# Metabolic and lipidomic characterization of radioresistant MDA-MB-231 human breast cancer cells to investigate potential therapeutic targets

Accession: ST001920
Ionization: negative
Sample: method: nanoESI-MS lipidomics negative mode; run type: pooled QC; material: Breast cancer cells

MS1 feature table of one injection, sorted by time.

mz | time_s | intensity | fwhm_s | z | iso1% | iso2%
757.8 | 89 | 5.3e3 | 7 | - | - | -
580.3 | 89 | 4.8e3 | 9 | - | - | -
618.1 | 89 | 4.0e3 | 10 | - | - | -
837.5 | 89 | 3.1e3 | 8 | - | - | -
659.0 | 89 | 3.0e3 | 7 | - | - | -
889.6 | 89 | 2.9e3 | 2 | - | - | -
860.5 | 89 | 2.8e3 | 1 | - | - | -
807.4 | 89 | 7.3e3 | 7 | - | - | -
578.1 | 89 | 7.2e3 | 12 | - | - | -
593.6 | 89 | 5.8e3 | 1 | - | - | -
785.1 | 89 | 5.3e3 | 1 | - | - | -
552.2 | 89 | 4.4e3 | 8 | - | - | -
508.5 | 89 | 4.0e3 | 2 | - | - | -
1058.2 | 89 | 3.3e3 | 3 | - | - | -
642.3 | 89 | 3.2e3 | 5 | - | - | -
831.1 | 89 | 2.8e3 | 3 | - | - | -
578.7 | 89 | 2.8e3 | 2 | - | - | -
775.7 | 89 | 3.9e3 | 2 | - | - | -
844.5 | 89 | 3.4e3 | 6 | - | - | -
576.9 | 89 | 3.0e3 | 6 | - | - | -
588.1 | 89 | 6.4e3 | 17 | - | - | -
863.6 | 89 | 5.4e3 | 6 | - | - | -
835.8 | 89 | 5.1e3 | 1 | - | - | -
749.6 | 89 | 3.8e3 | 4 | - | - | -
819.0 | 89 | 2.9e3 | 2 | - | - | -
792.3 | 89 | 2.9e3 | 3 | - | - | -
509.1 | 89 | 6.8e3 | 10 | - | - | -
594.7 | 89 | 6.4e3 | 1 | - | - | -
790.4 | 89 | 5.4e3 | 8 | - | - | -
588.3 | 89 | 4.7e3 | 1 | - | - | -
580.4 | 89 | 4.1e3 | 3 | - | - | -
1066.2 | 89 | 3.8e3 | 8 | - | - | -
537.9 | 89 | 6.7e3 | 7 | - | - | -
789.5 | 89 | 6.4e3 | 7 | - | - | -
888.0 | 89 | 4.4e3 | 1 | - | - | -
888.6 | 89 | 4.2e3 | 5 | - | - | -
630.7 | 89 | 3.1e3 | 1 | - | - | -
818.5 | 89 | 5.8e3 | 2 | 1 | 60 | -
607.0 | 89 | 5.7e3 | 8 | - | - | -
631.0 | 89 | 4.3e3 | 6 | - | - | -
